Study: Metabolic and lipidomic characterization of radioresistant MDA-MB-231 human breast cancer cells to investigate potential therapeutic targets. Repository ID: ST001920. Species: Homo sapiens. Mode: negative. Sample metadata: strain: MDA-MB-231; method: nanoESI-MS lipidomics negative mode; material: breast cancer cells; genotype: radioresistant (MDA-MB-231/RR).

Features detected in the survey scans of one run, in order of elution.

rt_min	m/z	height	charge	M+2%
1.14	539.3	5.9e3	-	-
1.14	509.1	5.8e3	-	-
1.14	511.2	4.7e3	-	-
1.14	552.1	3.9e3	-	-
1.14	787.7	7.1e3	-	-
1.14	790.4	6.1e3	-	-
1.14	761.5	6.0e3	-	-
1.14	863.3	3.0e3	-	-
1.14	785.1	7.2e3	-	-
1.14	556.9	5.1e3	-	-
1.14	750.6	5.0e3	1	-
1.14	776.6	3.7e3	-	-
1.14	598.0	3.2e3	-	-
1.14	745.7	3.0e3	-	-
1.15	748.6	5.9e3	-	-
1.15	592.1	5.0e3	-	-
1.15	835.6	4.8e3	-	-
1.15	632.7	4.4e3	-	-
1.15	865.4	2.8e3	1	-
1.15	776.8	2.8e3	-	-
1.15	1069.7	2.8e3	-	-
1.15	757.9	4.8e3	-	-
1.15	774.5	3.9e3	-	-
1.15	809.6	3.4e3	-	-
1.15	791.5	3.2e3	-	-
1.15	595.6	3.1e3	-	-
1.15	719.1	2.8e3	-	-
1.15	568.2	5.4e3	1	-
1.15	762.4	4.2e3	-	-
1.15	863.6	4.2e3	-	-
1.15	540.2	3.5e3	-	-
1.15	764.4	3.2e3	1	-
1.15	589.6	3.2e3	-	-
1.15	599.1	3.2e3	-	-
1.15	888.8	2.9e3	-	-
1.15	1037.0	2.9e3	-	-
1.15	812.4	2.8e3	-	-
1.15	636.9	2.8e3	-	-
1.15	636.1	2.7e3	-	-
1.15	886.6	5.8e3	-	-
1.15	606.3	3.9e3	-	-
1.15	577.0	3.3e3	-	-
1.15	1062.5	3.2e3	-	-
1.15	556.2	2.9e3	-	-
1.16	599.8	3.8e3	-	-
1.16	626.0	2.8e3	-	-
1.16	575.5	2.8e3	-	-
1.16	578.1	6.1e3	-	-
1.16	595.0	5.5e3	-	-
1.16	580.0	4.5e3	-	-
1.16	819.4	4.1e3	-	-
1.16	1068.6	3.5e3	-	-
1.16	580.9	3.0e3	-	-
1.16	578.0	6.9e3	-	-
1.16	593.8	6.1e3	-	-
1.16	509.3	4.7e3	-	-
1.16	819.6	4.2e3	-	-
1.16	510.7	3.5e3	-	-
1.16	831.7	3.4e3	-	-
1.16	598.2	3.4e3	-	-
1.16	533.9	3.2e3	-	-
1.16	883.5	3.1e3	-	-
1.16	511.7	2.7e3	-	-
1.16	887.6	6.0e3	-	-
1.16	576.1	4.9e3	-	-
1.16	719.5	4.5e3	1	-
1.16	749.6	4.0e3	-	-
1.16	836.5	3.8e3	-	-
1.16	580.0	3.6e3	-	-
1.16	567.7	3.5e3	-	-
1.16	1061.2	3.5e3	-	-
1.16	1065.7	3.2e3	-	-
1.16	565.8	7.1e3	-	-
1.16	759.8	6.8e3	-	-
1.16	759.1	4.5e3	-	-
1.16	766.5	4.3e3	-	-
1.16	806.4	4.0e3	-	-
1.16	864.6	3.3e3	-	-
1.16	1090.7	2.9e3	-	-
1.16	639.5	2.7e3	-	-
1.17	596.2	5.9e3	-	-
1.17	511.0	4.6e3	-	-
1.17	600.1	3.7e3	-	-
1.17	1038.5	3.1e3	-	-
1.17	624.2	2.9e3	-	-
1.17	616.0	6.1e3	-	-
1.17	556.9	5.4e3	-	-
1.17	613.8	4.8e3	-	-
1.17	552.3	3.3e3	-	-
1.17	1088.5	2.8e3	-	-
1.17	578.2	6.5e3	-	-
1.17	787.5	6.3e3	-	-
1.17	588.1	5.7e3	-	-
1.17	818.6	5.7e3	-	-
1.17	630.3	3.4e3	-	-
1.17	1014.5	3.2e3	-	-
1.17	775.8	3.2e3	-	-
1.17	758.0	5.2e3	-	-
1.17	576.0	4.3e3	-	-
1.17	590.7	2.8e3	-	-
1.17	1042.4	2.7e3	-	-
1.17	613.0	5.7e3	-	-
1.17	614.1	5.4e3	-	-
1.17	576.9	3.8e3	-	-
1.17	744.7	3.0e3	-	-
1.17	550.6	2.7e3	-	-
1.18	748.7	4.6e3	-	-
1.18	589.6	3.4e3	-	-
1.18	888.6	3.3e3	-	-
1.18	845.4	3.2e3	-	-
1.18	641.1	3.0e3	-	-
1.18	636.9	3.0e3	-	-
1.18	804.4	2.8e3	-	-
1.18	833.5	4.0e3	-	-
1.18	775.6	3.8e3	-	-
1.18	634.9	3.4e3	-	-
1.18	639.8	2.8e3	-	-
1.18	1069.0	2.7e3	-	-
1.18	612.4	6.8e3	-	-
1.18	783.9	4.8e3	-	-
1.18	693.5	3.8e3	-	-
1.18	533.6	2.9e3	-	-
1.18	865.5	2.7e3	-	-
1.18	597.1	4.5e3	-	-
1.18	790.1	3.6e3	-	-
1.18	617.2	3.6e3	-	-
1.18	509.7	3.6e3	-	-
1.18	792.4	2.9e3	-	-
1.18	1063.1	2.7e3	-	-
1.18	638.1	2.7e3	-	-
1.19	607.0	6.8e3	-	-
1.19	592.1	4.8e3	-	-
1.19	580.2	4.6e3	-	-
1.19	766.7	4.4e3	-	-
1.19	722.5	3.8e3	-	-
1.19	810.7	3.3e3	-	-
1.19	1063.4	3.1e3	-	-
1.19	1068.6	3.1e3	-	-
1.19	596.2	5.7e3	-	-
1.19	633.3	3.1e3	-	-
1.19	721.6	3.1e3	-	-
1.19	549.8	3.0e3	-	-
1.19	535.9	6.9e3	-	-
1.19	806.7	5.3e3	-	-
1.19	630.8	4.4e3	-	-
1.19	581.8	3.8e3	-	-
1.19	1041.4	3.7e3	-	-
1.19	639.9	3.4e3	-	-
1.19	577.4	2.9e3	-	-
1.19	835.5	4.7e3	-	-
1.19	805.6	4.6e3	-	-
1.19	597.8	3.8e3	-	-
1.19	1067.8	3.0e3	-	-
1.19	539.1	7.0e3	-	-
1.19	568.1	5.6e3	-	-
1.19	534.6	5.4e3	-	-
1.19	550.1	4.6e3	-	-
1.19	557.9	4.5e3	-	-
1.19	510.2	3.3e3	-	-
1.19	551.3	3.1e3	-	-
1.19	773.6	2.7e3	-	-
1.20	718.7	6.2e3	-	-
1.20	886.5	5.6e3	-	-
1.20	587.8	5.6e3	-	-
1.20	836.6	4.0e3	1	-
1.20	834.3	4.0e3	-	-
1.20	533.0	3.8e3	-	-
1.20	776.6	3.2e3	-	-
1.20	1039.8	3.0e3	-	-
1.20	638.1	2.8e3	-	-
1.20	887.6	5.1e3	1	-
1.20	745.5	2.9e3	-	-
1.20	624.3	2.8e3	-	-
1.20	596.1	5.9e3	-	-
1.20	818.6	4.7e3	-	-
1.20	604.9	2.9e3	-	-
1.20	626.3	2.8e3	-	-
1.20	791.7	2.7e3	-	-
1.20	809.8	4.5e3	1	-
1.20	551.1	4.1e3	-	-
1.20	601.3	3.2e3	-	-
1.20	1087.6	2.9e3	-	-
1.20	819.4	5.1e3	-	-
1.20	774.5	5.0e3	-	-
1.20	749.6	3.6e3	-	-
1.21	607.9	6.7e3	-	-
1.21	613.8	4.1e3	-	-
1.21	577.1	3.8e3	-	-
1.21	748.1	3.4e3	-	-
1.21	666.2	3.0e3	-	-
1.21	887.6	5.6e3	-	-
1.21	810.4	4.4e3	-	-
1.21	632.1	3.8e3	-	-
1.21	721.5	3.1e3	-	-
1.21	1030.3	2.9e3	-	-
1.21	816.5	2.8e3	-	-
1.21	534.4	5.5e3	-	-
1.21	560.3	4.8e3	-	-
1.21	745.6	3.5e3	-	-
1.21	716.7	3.2e3	-	-
